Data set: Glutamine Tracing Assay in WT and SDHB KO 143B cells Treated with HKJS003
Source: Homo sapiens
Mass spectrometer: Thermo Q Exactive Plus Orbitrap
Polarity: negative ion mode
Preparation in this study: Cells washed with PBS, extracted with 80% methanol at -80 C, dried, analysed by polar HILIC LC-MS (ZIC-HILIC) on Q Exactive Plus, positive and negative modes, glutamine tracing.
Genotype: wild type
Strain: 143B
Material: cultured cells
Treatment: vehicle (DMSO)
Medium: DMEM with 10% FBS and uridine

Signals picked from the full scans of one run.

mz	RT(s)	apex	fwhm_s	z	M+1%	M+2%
150.030	560	9.6e6	13	-	-	-
105.037	560	4.8e6	13	-	-	-
148.023	560	2.0e6	13	-	-	-
101.023	560	2.0e6	13	1	15	22
104.033	560	9.4e5	10	-	-	-
149.027	560	4.7e5	12	-	-	-
145.013	561	2.9e6	13	1	18	17
80.964	561	5.0e5	36	-	-	-
229.012	563	1.1e6	19	1	6	-
275.125	564	1.9e6	10	1	14	3
115.039	564	1.2e6	35	-	-	-
280.142	564	8.2e5	10	1	7	-
134.894	564	5.7e5	25	-	-	-
116.927	567	4.5e6	17	-	-	-
194.905	567	3.1e6	13	-	-	-
135.020	567	5.3e5	4	-	-	-
117.928	567	5.0e5	19	-	-	-
195.905	569	4.8e5	13	1	7	-
272.884	569	4.4e5	11	-	-	-
136.051	572	8.8e5	10	-	-	-
109.040	573	2.7e6	20	-	-	-
83.024	573	2.2e6	9	-	-	-
92.024	573	9.8e5	10	-	-	-
82.029	573	9.3e5	12	-	-	-
82.040	573	6.4e5	10	-	-	-
108.019	573	6.3e5	9	-	-	-
107.024	573	5.9e5	13	-	-	-
124.051	573	5.8e5	22	-	-	-
93.008	573	5.1e5	9	-	-	-
78.958	574	8.8e6	6	-	-	-
135.020	574	8.7e6	6	-	-	-
216.928	574	5.3e5	72	-	-	-
96.968	576	3.6e7	11	-	-	-
157.122	576	4.1e6	52	-	-	-
134.048	576	1.6e6	13	-	-	-
92.033	576	5.2e5	7	-	-	-
333.060	576	2.4e6	13	1	11	3
117.009	577	1.3e6	7	-	-	-
259.023	578	2.0e6	19	1	7	-
133.013	580	4.5e7	13	1	13	27
137.027	580	4.4e7	13	1	0	1
78.958	580	1.6e7	9	-	-	-
136.023	580	1.2e7	13	-	-	-
194.946	580	6.7e6	17	-	-	-
115.003	580	4.9e6	13	-	-	-
176.935	580	4.9e6	17	-	-	-
119.016	580	4.8e6	13	-	-	-
221.060	580	4.5e6	12	1	8	5
118.013	580	1.3e6	10	-	-	-
143.107	580	1.1e6	9	-	-	-
414.846	580	6.1e5	16	1	8	3
279.035	580	4.5e5	9	1	28	-
319.037	580	4.5e5	13	1	6	3
512.823	580	4.5e5	16	1	6	-
292.924	580	1.0e6	19	-	-	-
314.906	582	5.4e5	23	-	-	-
74.023	582	4.4e5	13	-	-	-
168.990	583	4.8e6	13	1	4	-
338.989	583	5.0e5	9	1	8	2
134.048	585	1.7e6	9	-	-	-
266.968	585	4.8e5	12	-	-	-
96.968	586	3.1e7	16	-	-	-
179.055	586	2.6e6	14	1	8	-
334.880	586	5.6e5	23	-	-	-
268.916	586	1.0e6	12	-	-	-
136.051	587	7.9e5	7	-	-	-
178.884	589	1.6e6	32	-	-	-
134.048	589	1.6e6	58	-	-	-
196.894	590	7.8e6	32	-	-	-
197.894	590	9.0e5	30	-	-	-
80.964	590	5.2e5	23	-	-	-
194.900	590	4.5e5	27	-	-	-
289.033	590	4.3e5	11	1	11	-
254.913	591	6.8e5	32	-	-	-
130.086	593	1.6e6	78	-	-	-
505.989	595	4.4e6	13	1	19	5
527.958	596	7.2e5	13	1	31	-
135.970	598	5.6e5	260	-	-	-
136.051	598	5.3e5	10	-	-	-
565.048	599	1.6e7	12	1	19	5
80.964	599	5.1e5	6	-	-	-
402.995	600	8.1e5	14	1	11	5
78.958	602	4.3e6	9	-	-	-
189.051	605	4.3e5	14	-	-	-
274.873	608	6.1e5	45	-	-	-
136.051	611	5.9e5	9	-	-	-
357.000	612	6.4e5	12	1	8	3
259.023	613	5.9e6	11	1	7	2
358.948	613	9.3e5	11	-	-	-
303.084	616	9.2e5	10	1	13	3
136.051	618	5.7e5	7	-	-	-
184.985	619	5.7e5	25	-	-	-
106.040	621	7.7e6	78	-	-	-
109.040	621	2.0e6	77	-	-	-
289.068	627	5.0e5	10	1	12	-
272.884	630	5.0e5	35	-	-	-
194.905	635	3.1e6	44	-	-	-
94.979	638	2.6e6	59	-	-	-
195.905	638	5.2e5	42	-	-	-
617.160	648	7.1e5	10	1	41	11
616.163	649	7.0e5	10	-	-	-
611.146	649	6.0e5	11	1	58	28
247.057	650	5.3e5	12	-	-	-
136.051	653	7.3e5	9	-	-	-
96.959	654	1.2e7	12	-	-	-
194.927	654	2.4e6	7	-	-	-
115.039	654	1.3e6	70	-	-	-
196.885	654	8.7e5	10	-	-	-
98.955	654	5.4e5	12	-	-	-
174.937	654	4.5e5	12	-	-	-
129.055	656	7.6e5	113	-	-	-
136.051	656	5.6e5	4	-	-	-
259.840	656	5.0e5	7	-	-	-
482.962	656	2.2e6	14	1	10	3
177.022	661	1.2e6	13	-	-	-
176.018	661	5.0e5	13	-	-	-
195.033	663	1.0e7	22	-	-	-
196.036	663	3.0e6	35	1	5	-
173.008	663	1.5e6	13	1	16	27
111.008	663	1.3e6	20	-	-	-
133.032	663	9.9e5	12	-	-	-
129.018	663	9.1e5	13	1	15	25
115.021	663	8.6e5	19	-	-	-
178.025	663	6.5e5	13	-	-	-
85.028	663	5.5e5	17	-	-	-
191.019	664	1.2e7	23	1	17	26
194.029	664	3.3e6	33	-	-	-
114.018	664	6.4e5	20	-	-	-
136.051	667	6.2e5	6	-	-	-
338.989	669	3.1e6	19	1	7	-
136.051	671	6.1e5	4	-	-	-
136.051	680	8.4e5	7	-	-	-
136.051	695	5.5e5	12	-	-	-
136.051	702	7.6e5	6	-	-	-
106.040	703	7.6e6	26	-	-	-
579.028	712	1.0e6	12	1	18	5
122.035	716	1.3e6	32	-	-	-
136.051	716	9.9e5	13	-	-	-
272.884	722	6.8e5	81	-	-	-
136.051	731	6.8e5	6	-	-	-
106.040	732	7.6e6	25	-	-	-
78.958	735	7.2e5	114	-	-	-
94.979	738	2.8e6	208	-	-	-
145.097	745	1.9e6	20	1	7	-
136.051	745	5.2e5	6	-	-	-
320.063	750	3.7e6	10	1	12	3
302.052	751	1.6e6	10	1	11	2
136.051	755	7.9e5	10	-	-	-
136.051	760	7.9e5	9	-	-	-
153.066	767	6.1e5	26	-	-	-
106.040	770	8.8e6	14	-	-	-
136.051	770	9.0e5	6	-	-	-
173.104	777	3.0e6	20	1	7	-
136.051	777	8.0e5	7	1	8	-
131.082	777	5.6e5	20	-	-	-
136.051	787	9.1e5	7	-	-	-
106.040	789	8.0e6	10	-	-	-
136.051	794	9.7e5	7	-	-	-
106.040	804	1.2e7	14	-	-	-
136.051	804	1.2e6	13	-	-	-
106.040	815	1.0e7	6	-	-	-
136.050	815	1.0e6	6	-	-	-
136.050	820	7.7e5	6	-	-	-
106.040	828	1.0e7	7	-	-	-
122.035	828	1.6e6	52	-	-	-
136.051	828	1.1e6	19	-	-	-
106.040	835	1.2e7	12	-	-	-
107.035	835	5.3e6	61	-	-	-
136.051	845	9.6e5	7	-	-	-
136.051	852	1.1e6	7	-	-	-
106.040	857	1.2e7	7	-	-	-
122.035	864	1.8e6	22	-	-	-
136.051	871	1.3e6	6	-	-	-
109.040	878	3.9e6	123	-	-	-
136.051	878	1.5e6	7	-	-	-
94.003	878	5.0e5	29	-	-	-
106.040	880	1.3e7	36	-	-	-
122.035	880	2.0e6	20	-	-	-
90.009	880	8.4e5	64	-	-	-
136.051	888	1.1e6	9	-	-	-
94.979	896	2.4e6	25	-	-	-
136.051	903	1.1e6	7	-	-	-
115.039	904	1.9e6	263	-	-	-
94.979	910	2.4e6	16	-	-	-
136.051	914	8.4e5	12	-	-	-
136.051	923	7.7e5	6	-	-	-
106.040	930	9.0e6	10	-	-	-
136.051	932	1.2e6	9	-	-	-
106.040	938	9.3e6	7	-	-	-
136.051	943	1.5e6	9	-	-	-
136.051	953	9.4e5	6	-	-	-
136.051	958	1.0e6	9	-	-	-
106.040	962	7.1e6	6	-	-	-
106.040	968	1.2e7	6	-	-	-
136.051	968	1.5e6	6	-	-	-
136.051	984	1.5e6	6	-	-	-
